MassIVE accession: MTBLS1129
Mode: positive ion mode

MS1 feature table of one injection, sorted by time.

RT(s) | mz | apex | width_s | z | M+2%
251 | 798.094 | 2.6e4 | 2 | - | -
251 | 798.682 | 2.5e4 | 1 | - | -
251 | 574.510 | 2.5e4 | 2 | - | -
251 | 798.877 | 2.3e4 | 1 | - | -
251 | 992.851 | 2.3e4 | 2 | - | -
252 | 575.638 | 6.8e4 | 2 | - | -
252 | 581.219 | 6.5e4 | 2 | 1 | -
252 | 581.790 | 5.2e4 | 2 | - | -
252 | 674.258 | 5.1e4 | 2 | 3 | -
252 | 581.502 | 4.9e4 | 2 | - | -
252 | 582.639 | 4.3e4 | 2 | 1 | -
252 | 675.915 | 4.2e4 | 2 | 3 | -
252 | 674.915 | 4.0e4 | 2 | 3 | -
252 | 675.416 | 4.0e4 | 2 | 3 | -
252 | 581.643 | 3.8e4 | 2 | - | -
252 | 588.501 | 3.8e4 | 2 | - | -
252 | 797.691 | 3.8e4 | 2 | - | -
252 | 806.690 | 3.8e4 | 2 | - | -
252 | 580.509 | 3.7e4 | 2 | - | -
252 | 805.705 | 3.6e4 | 2 | - | -
252 | 806.494 | 3.5e4 | 2 | - | -
252 | 579.632 | 3.4e4 | 2 | - | -
252 | 805.499 | 3.2e4 | 2 | - | -
252 | 674.096 | 3.1e4 | 2 | 3 | -
252 | 585.073 | 2.9e4 | 2 | - | -
252 | 661.573 | 2.9e4 | 2 | - | -
252 | 671.748 | 2.8e4 | 2 | - | -
252 | 678.918 | 2.7e4 | 2 | - | -
252 | 580.941 | 2.7e4 | 2 | - | -
252 | 578.086 | 2.5e4 | 2 | - | -
252 | 678.748 | 2.5e4 | 2 | - | -
252 | 676.739 | 2.5e4 | 2 | - | -
252 | 806.890 | 2.4e4 | 2 | - | -
252 | 805.900 | 2.4e4 | 2 | - | -
252 | 806.297 | 2.3e4 | 2 | - | -
252 | 815.696 | 2.2e4 | 2 | - | -
252 | 585.484 | 2.1e4 | 1 | - | -
252 | 574.084 | 2.1e4 | 2 | - | -
252 | 991.861 | 2.0e4 | 2 | - | -
252 | 682.921 | 2.0e4 | 2 | - | -
252 | 816.493 | 1.8e4 | 2 | - | -
252 | 587.650 | 7.0e4 | 2 | - | -
252 | 587.511 | 6.5e4 | 2 | - | -
252 | 593.800 | 6.4e4 | 2 | - | -
252 | 682.422 | 5.7e4 | 2 | 3 | -
252 | 587.798 | 5.6e4 | 2 | - | -
252 | 682.591 | 5.3e4 | 2 | - | -
252 | 681.765 | 5.3e4 | 2 | - | -
252 | 594.511 | 5.2e4 | 2 | - | -
252 | 681.597 | 5.0e4 | 2 | 2 | -
252 | 588.362 | 4.9e4 | 2 | - | -
252 | 588.217 | 4.9e4 | 2 | - | -
252 | 581.082 | 4.6e4 | 2 | - | -
252 | 586.800 | 4.5e4 | 2 | - | -
252 | 586.946 | 4.5e4 | 2 | - | -
252 | 594.084 | 4.4e4 | 2 | - | -
252 | 683.248 | 4.2e4 | 2 | 2 | -
252 | 593.099 | 4.1e4 | 2 | - | -
252 | 588.076 | 3.7e4 | 2 | - | -
252 | 587.094 | 3.6e4 | 2 | - | -
252 | 815.302 | 3.4e4 | 2 | 1 | -
252 | 587.943 | 3.3e4 | 2 | - | -
252 | 690.588 | 3.2e4 | 2 | 3 | -
252 | 588.794 | 3.1e4 | 2 | - | -
252 | 588.644 | 3.0e4 | 2 | - | -
252 | 814.505 | 2.9e4 | 2 | - | -
252 | 815.503 | 2.9e4 | 2 | - | -
252 | 593.376 | 2.9e4 | 2 | - | -
252 | 681.929 | 2.8e4 | 2 | - | -
252 | 590.796 | 2.8e4 | 2 | - | -
252 | 823.315 | 2.8e4 | 2 | - | -
252 | 814.308 | 2.8e4 | 2 | - | -
252 | 814.708 | 2.7e4 | 1 | - | -
252 | 595.216 | 2.7e4 | 2 | - | -
252 | 594.224 | 2.5e4 | 1 | - | -
252 | 683.585 | 2.4e4 | 2 | - | -
252 | 591.508 | 2.4e4 | 2 | - | -
252 | 823.108 | 2.3e4 | 2 | - | -
252 | 589.071 | 2.3e4 | 2 | - | -
252 | 824.103 | 2.3e4 | 2 | - | -
252 | 593.946 | 6.3e4 | 2 | - | -
252 | 594.652 | 5.0e4 | 2 | - | -
252 | 689.927 | 4.6e4 | 2 | 1 | -
252 | 689.762 | 4.5e4 | 2 | 3 | -
252 | 600.937 | 4.3e4 | 2 | - | -
252 | 587.362 | 4.2e4 | 2 | - | -
252 | 594.797 | 4.0e4 | 2 | - | -
252 | 689.106 | 3.9e4 | 2 | 2 | -
252 | 600.374 | 3.8e4 | 2 | - | -
252 | 606.383 | 3.6e4 | 3 | - | -
252 | 697.096 | 3.6e4 | 2 | 3 | -
252 | 601.084 | 3.6e4 | 2 | - | -
252 | 690.753 | 3.3e4 | 2 | 2 | -
252 | 593.654 | 3.3e4 | 3 | - | -
252 | 593.246 | 3.0e4 | 2 | - | -
252 | 601.646 | 2.9e4 | 2 | - | -
252 | 597.797 | 2.9e4 | 2 | - | -
252 | 597.645 | 2.9e4 | 2 | - | -
252 | 688.933 | 2.7e4 | 2 | 3 | -
252 | 601.498 | 2.7e4 | 2 | - | -
252 | 595.364 | 2.7e4 | 2 | - | -
252 | 696.270 | 2.7e4 | 2 | 3 | -
252 | 588.929 | 2.6e4 | 2 | - | -
252 | 599.667 | 2.6e4 | 2 | - | -
252 | 824.301 | 2.5e4 | 2 | - | -
252 | 599.377 | 2.5e4 | 2 | - | -
252 | 698.090 | 2.4e4 | 2 | - | -
252 | 592.949 | 2.4e4 | 2 | - | -
252 | 696.930 | 2.4e4 | 2 | 3 | -
252 | 697.923 | 2.1e4 | 2 | 3 | -
252 | 705.264 | 2.0e4 | 2 | 3 | -
252 | 591.645 | 2.0e4 | 2 | - | -
252 | 597.493 | 1.9e4 | 2 | - | -
252 | 688.763 | 1.9e4 | 2 | - | -
252 | 833.110 | 1.8e4 | 2 | - | -
252 | 824.501 | 1.8e4 | 1 | - | -
252 | 603.646 | 1.7e4 | 1 | - | -
252 | 823.906 | 1.7e4 | 1 | - | -
252 | 598.494 | 1.6e4 | 1 | - | -
252 | 833.306 | 1.5e4 | 2 | - | -
252 | 589.635 | 1.5e4 | 2 | - | -
253 | 600.100 | 5.2e4 | 2 | - | -
253 | 600.802 | 4.8e4 | 2 | - | -
253 | 600.230 | 4.8e4 | 2 | - | -
253 | 599.950 | 4.7e4 | 2 | - | -
253 | 606.522 | 4.6e4 | 2 | - | -
253 | 606.666 | 4.3e4 | 2 | - | -
253 | 600.946 | 4.2e4 | 2 | - | -
253 | 607.088 | 3.5e4 | 2 | - | -
253 | 607.229 | 3.4e4 | 2 | - | -
253 | 605.958 | 3.1e4 | 2 | - | -
253 | 605.817 | 3.1e4 | 2 | - | -
253 | 704.434 | 2.9e4 | 2 | 3 | -
253 | 605.669 | 2.8e4 | 2 | - | -
253 | 606.805 | 2.7e4 | 2 | - | -
253 | 711.770 | 2.7e4 | 2 | 3 | -
253 | 696.439 | 2.7e4 | 2 | 3 | -
253 | 607.374 | 2.6e4 | 2 | - | -
253 | 599.810 | 2.4e4 | 2 | - | -
253 | 606.237 | 2.2e4 | 2 | - | -
253 | 603.806 | 2.2e4 | 2 | - | -
253 | 606.106 | 2.0e4 | 1 | - | -
253 | 712.767 | 1.8e4 | 2 | - | -
253 | 832.116 | 1.8e4 | 2 | - | -
253 | 595.078 | 1.7e4 | 2 | - | -
253 | 610.501 | 1.5e4 | 2 | - | -
253 | 609.955 | 1.5e4 | 2 | - | -
253 | 840.719 | 1.5e4 | 2 | - | -
253 | 615.811 | 1.4e4 | 2 | - | -
253 | 612.810 | 4.5e4 | 2 | 1 | -
253 | 612.669 | 4.2e4 | 2 | - | -
253 | 613.518 | 3.4e4 | 2 | - | -
253 | 618.963 | 3.2e4 | 2 | - | -
253 | 612.961 | 3.0e4 | 2 | - | -
253 | 612.110 | 3.0e4 | 2 | 1 | -
253 | 711.941 | 2.6e4 | 2 | 1 | -
253 | 611.959 | 2.6e4 | 2 | - | -
253 | 619.807 | 2.6e4 | 2 | - | -
253 | 613.658 | 2.6e4 | 2 | - | -
253 | 703.778 | 2.5e4 | 2 | 3 | -
253 | 703.614 | 2.2e4 | 2 | 3 | -
253 | 619.951 | 2.2e4 | 2 | - | -
253 | 612.257 | 2.1e4 | 2 | - | -
253 | 607.651 | 2.1e4 | 3 | - | -
253 | 603.947 | 2.1e4 | 2 | - | -
253 | 705.430 | 2.1e4 | 2 | - | -
253 | 618.811 | 2.0e4 | 2 | - | -
253 | 613.234 | 2.0e4 | 2 | - | -
253 | 719.277 | 2.0e4 | 2 | 1 | -
253 | 711.122 | 1.8e4 | 2 | - | -
253 | 618.393 | 1.7e4 | 2 | - | -
253 | 611.816 | 1.6e4 | 2 | - | -
253 | 616.506 | 1.5e4 | 2 | - | -
253 | 710.946 | 1.5e4 | 2 | 3 | -
253 | 609.808 | 1.4e4 | 2 | - | -
253 | 850.722 | 1.4e4 | 1 | - | -
253 | 712.274 | 1.3e4 | 2 | - | -
253 | 850.517 | 1.2e4 | 2 | - | -
253 | 471.183 | 1.2e4 | 2 | - | -
253 | 849.524 | 1.2e4 | 2 | - | -
253 | 850.926 | 1.1e4 | 2 | - | -
253 | 614.506 | 1.1e4 | 1 | - | -
253 | 623.359 | 1.0e4 | 2 | - | -
253 | 619.666 | 2.8e4 | 2 | - | -
253 | 619.238 | 2.5e4 | 2 | - | -
253 | 612.525 | 2.2e4 | 2 | - | -
253 | 625.244 | 1.8e4 | 2 | - | -
253 | 719.113 | 1.8e4 | 2 | 3 | -
253 | 626.100 | 1.8e4 | 2 | - | -
253 | 726.618 | 1.7e4 | 2 | - | -
253 | 631.677 | 1.7e4 | 2 | - | -
253 | 624.544 | 1.7e4 | 2 | - | -
253 | 619.522 | 1.7e4 | 2 | - | -
253 | 618.536 | 1.7e4 | 2 | - | -
253 | 620.659 | 1.7e4 | 1 | - | -
253 | 718.449 | 1.6e4 | 2 | - | -
253 | 718.621 | 1.6e4 | 2 | - | -
253 | 625.116 | 1.5e4 | 2 | - | -
253 | 619.381 | 1.5e4 | 1 | - | -
253 | 618.677 | 1.3e4 | 2 | - | -
253 | 725.630 | 9.9e3 | 2 | - | -
253 | 272.933 | 8.5e3 | 5 | - | -
254 | 625.384 | 2.1e4 | 2 | - | -
254 | 631.540 | 2.0e4 | 1 | - | -
254 | 625.529 | 2.0e4 | 2 | - | -
254 | 631.819 | 2.0e4 | 2 | - | -
254 | 631.970 | 1.4e4 | 1 | - | -
254 | 631.119 | 1.3e4 | 2 | - | -
254 | 632.243 | 1.3e4 | 2 | - | -
254 | 726.778 | 1.3e4 | 2 | 2 | -
254 | 733.948 | 1.2e4 | 2 | - | -
254 | 622.952 | 1.0e4 | 3 | - | -
254 | 868.329 | 1.0e4 | 2 | - | -
254 | 733.296 | 8.5e3 | 2 | - | -
254 | 734.118 | 8.5e3 | 2 | - | -
254 | 637.125 | 8.2e3 | 2 | - | -
254 | 877.133 | 7.8e3 | 2 | - | -
254 | 566.477 | 7.2e3 | 2 | - | -
254 | 637.828 | 1.5e4 | 2 | - | -
254 | 638.679 | 1.3e4 | 2 | - | -
254 | 638.823 | 1.3e4 | 1 | - | -
254 | 741.288 | 9.9e3 | 1 | - | -
254 | 560.477 | 8.8e3 | 2 | - | -
254 | 637.402 | 8.3e3 | 2 | - | -
254 | 740.459 | 7.6e3 | 2 | - | -
254 | 637.972 | 1.4e4 | 2 | 1 | -
254 | 644.257 | 1.0e4 | 1 | - | -
254 | 650.549 | 8.8e3 | 1 | - | -
254 | 644.828 | 8.5e3 | 2 | - | -
254 | 643.976 | 7.8e3 | 1 | - | -
254 | 650.693 | 7.4e3 | 2 | - | -
254 | 272.936 | 7.9e3 | 2 | - | -
255 | 513.299 | 1.5e4 | 1 | 1 | -
257 | 470.135 | 1.4e4 | 2 | 1 | 84
257 | 88.022 | 6.5e3 | 2 | - | -
257 | 786.345 | 6.3e3 | 3 | - | -
257 | 851.702 | 9.7e3 | 6 | - | -
257 | 439.160 | 6.9e3 | 4 | - | -
257 | 479.143 | 3.6e4 | 4 | 1 | 103
257 | 929.306 | 1.1e4 | 5 | - | -
257 | 786.594 | 6.5e3 | 17 | - | -
258 | 398.341 | 4.7e4 | 2 | 1 | -
258 | 202.216 | 1.2e4 | 2 | - | -
259 | 290.074 | 9.2e3 | 5 | - | -
259 | 353.227 | 6.5e3 | 3 | - | -
259 | 261.110 | 4.1e4 | 3 | - | -
259 | 272.936 | 7.4e3 | 3 | - | -
259 | 987.740 | 7.3e3 | 2 | 2 | -
261 | 199.182 | 4.0e4 | 3 | 1 | -
261 | 262.236 | 1.0e4 | 3 | - | -
262 | 272.933 | 7.5e3 | 4 | - | -
263 | 412.285 | 5.0e4 | 2 | 1 | 13
263 | 430.293 | 3.7e4 | 2 | 1 | -
263 | 504.262 | 1.8e4 | 2 | 1 | -
263 | 488.294 | 1.3e4 | 2 | 1 | -
263 | 432.307 | 9.2e3 | 2 | 1 | -
263 | 252.636 | 1.9e4 | 2 | 2 | -
265 | 246.151 | 2.4e4 | 3 | 1 | -
266 | 272.936 | 8.1e3 | 8 | - | -
271 | 298.044 | 4.1e4 | 1 | - | -
271 | 198.940 | 1.6e4 | 2 | - | -
271 | 188.920 | 1.4e4 | 1 | - | -
271 | 318.878 | 1.3e4 | 2 | - | -
271 | 101.950 | 1.0e4 | 47 | - | -
271 | 231.907 | 9.4e3 | 20 | - | -
271 | 316.051 | 9.3e3 | 1 | - | -
271 | 280.097 | 8.8e3 | 3 | - | -
271 | 273.955 | 6.5e3 | 4 | - | -
272 | 143.997 | 2.9e4 | 106 | - | -
272 | 128.019 | 9.7e3 | 106 | - | -
273 | 160.987 | 7.9e3 | 106 | - | -
274 | 557.218 | 9.5e3 | 3 | - | -
275 | 128.951 | 1.4e4 | 109 | - | -
277 | 368.189 | 8.3e3 | 2 | - | -
278 | 272.936 | 8.2e3 | 8 | - | -
278 | 367.136 | 7.2e3 | 3 | - | -
278 | 250.177 | 1.6e4 | 6 | - | -
280 | 272.933 | 8.0e3 | 2 | - | -
281 | 279.092 | 1.0e4 | 75 | - | -
282 | 271.188 | 1.2e4 | 3 | - | -
282 | 272.936 | 7.9e3 | 8 | - | -
283 | 247.176 | 7.0e3 | 2 | - | -
283 | 259.124 | 1.1e4 | 3 | - | -
283 | 226.200 | 8.7e3 | 3 | - | -
284 | 260.169 | 6.6e3 | 2 | - | -
284 | 292.153 | 2.0e4 | 3 | 1 | -
285 | 156.041 | 9.8e3 | 124 | - | -
287 | 158.027 | 2.8e4 | 125 | - | -
287 | 112.978 | 1.2e4 | 108 | - | -
287 | 260.166 | 8.1e3 | 3 | - | -
287 | 529.384 | 1.9e4 | 2 | 1 | -
288 | 239.969 | 7.8e3 | 2 | - | -
289 | 555.308 | 1.3e4 | 2 | 1 | -
290 | 373.274 | 2.7e4 | 2 | 1 | 5
290 | 353.156 | 1.1e4 | 3 | - | -
290 | 224.124 | 1.1e4 | 3 | - | -
290 | 244.638 | 1.0e4 | 3 | 2 | -
290 | 357.276 | 8.0e3 | 3 | 1 | -
292 | 309.131 | 3.1e4 | 3 | 1 | -
292 | 475.242 | 6.6e3 | 3 | 1 | -
292 | 365.277 | 6.5e3 | 2 | 1 | -
293 | 272.933 | 8.4e3 | 6 | - | -
293 | 272.936 | 9.2e3 | 8 | - | -
293 | 165.046 | 7.4e3 | 106 | - | -
293 | 208.943 | 6.4e3 | 105 | - | -
294 | 299.183 | 3.1e4 | 2 | 1 | -
294 | 370.204 | 8.2e3 | 3 | - | -
294 | 414.299 | 2.1e4 | 3 | 1 | -
295 | 130.967 | 2.9e4 | 106 | - | -
295 | 230.249 | 6.8e4 | 3 | 1 | -
296 | 230.246 | 6.1e4 | 3 | 1 | -
297 | 272.933 | 8.6e3 | 2 | - | -
297 | 82.014 | 6.3e3 | 123 | - | -
299 | 288.287 | 1.9e4 | 3 | 1 | -
299 | 288.291 | 1.8e4 | 5 | 1 | -
299 | 245.080 | 6.4e3 | 2 | - | -
301 | 195.974 | 5.0e4 | 2 | - | -
301 | 298.044 | 3.0e4 | 1 | - | -
301 | 362.889 | 2.7e4 | 2 | - | -
301 | 88.952 | 1.9e4 | 2 | - | -
301 | 241.981 | 1.6e4 | 3 | - | -
301 | 318.876 | 1.1e4 | 2 | - | -
301 | 188.918 | 9.8e3 | 1 | - | -
301 | 231.907 | 7.9e3 | 15 | - | -
301 | 184.002 | 1.4e4 | 107 | - | -
301 | 239.966 | 9.0e3 | 107 | - | -
301 | 272.933 | 8.8e3 | 5 | - | -
301 | 255.945 | 1.5e4 | 38 | - | -
301 | 158.961 | 1.1e4 | 106 | - | -
301 | 254.246 | 1.0e4 | 2 | - | -
302 | 272.260 | 1.2e4 | 2 | 1 | -
304 | 97.992 | 4.6e4 | 107 | - | -
305 | 142.976 | 3.5e4 | 108 | - | -
305 | 288.291 | 7.5e4 | 2 | 1 | -
305 | 255.942 | 1.2e4 | 2 | - | -
306 | 244.264 | 7.4e3 | 2 | - | -
306 | 535.205 | 4.4e4 | 3 | 1 | 102
307 | 318.106 | 1.6e4 | 4 | 1 | 49
308 | 254.249 | 4.1e4 | 2 | 1 | -
309 | 214.252 | 2.1e4 | 2 | - | -
310 | 350.984 | 6.3e3 | 4 | - | -
312 | 256.299 | 7.5e3 | 2 | 1 | -
312 | 123.040 | 1.3e4 | 124 | - | -
312 | 288.291 | 9.1e3 | 2 | 1 | -
313 | 228.267 | 6.2e3 | 4 | - | -
313 | 230.246 | 3.1e4 | 3 | 1 | -
313 | 110.008 | 1.7e4 | 90 | - | -
313 | 255.945 | 1.3e4 | 21 | - | -
314 | 344.280 | 2.0e4 | 2 | 1 | -
315 | 231.910 | 6.9e3 | 3 | - | -
316 | 238.216 | 6.2e3 | 3 | - | -
317 | 839.862 | 8.0e3 | 3 | - | -
317 | 839.462 | 1.2e4 | 3 | - | -
317 | 839.664 | 1.0e4 | 3 | - | -
317 | 839.258 | 1.0e4 | 3 | - | -
317 | 847.250 | 6.4e3 | 3 | - | -
317 | 847.052 | 7.7e3 | 3 | - | -
319 | 272.936 | 8.8e3 | 19 | - | -
319 | 174.129 | 7.1e4 | 3 | 1 | -
319 | 298.274 | 1.3e4 | 3 | 1 | -
319 | 320.257 | 6.4e3 | 2 | - | -
320 | 387.323 | 5.7e4 | 3 | 1 | 3
320 | 324.236 | 2.5e4 | 3 | 1 | -
322 | 231.907 | 6.5e3 | 3 | - | -
323 | 272.933 | 8.6e3 | 8 | - | -
325 | 437.193 | 2.6e4 | 3 | 1 | 4
325 | 358.294 | 6.2e3 | 3 | - | -
325 | 415.212 | 8.3e3 | 3 | 1 | -
325 | 453.166 | 7.6e3 | 3 | 1 | -
326 | 268.264 | 1.1e4 | 2 | - | -
326 | 429.368 | 2.4e4 | 2 | 1 | -
326 | 346.197 | 1.9e4 | 3 | 1 | -
327 | 459.465 | 3.9e4 | 3 | 1 | -
327 | 238.112 | 3.6e4 | 3 | 2 | -
327 | 159.077 | 1.1e4 | 3 | - | -
327 | 325.139 | 9.7e3 | 3 | 1 | -
327 | 307.128 | 9.5e3 | 2 | 1 | -
327 | 230.122 | 6.7e3 | 3 | 2 | -
327 | 482.320 | 8.1e3 | 2 | 1 | -
327 | 521.220 | 6.3e3 | 2 | 1 | -
328 | 492.309 | 1.0e4 | 3 | 1 | -
328 | 288.200 | 2.3e4 | 3 | 1 | -
328 | 255.945 | 1.2e4 | 26 | - | -
329 | 413.337 | 6.9e4 | 3 | 1 | 3
329 | 370.295 | 8.0e3 | 2 | - | -
329 | 293.208 | 7.2e3 | 3 | 1 | -
329 | 337.234 | 6.7e3 | 5 | 1 | -
330 | 468.308 | 3.1e4 | 3 | 1 | -
330 | 302.305 | 4.9e4 | 2 | 1 | -
330 | 225.090 | 9.5e3 | 3 | - | -
330 | 457.230 | 8.7e3 | 3 | - | -
331 | 279.096 | 5.1e4 | 2 | - | -
331 | 298.043 | 3.2e4 | 1 | - | -
331 | 362.889 | 3.1e4 | 2 | - | -
331 | 88.953 | 2.2e4 | 2 | - | -
331 | 241.980 | 2.0e4 | 2 | - | -
331 | 188.919 | 1.4e4 | 1 | - | -
331 | 318.877 | 1.3e4 | 2 | - | -
331 | 316.054 | 1.3e4 | 1 | - | -
331 | 231.908 | 1.0e4 | 14 | - | -
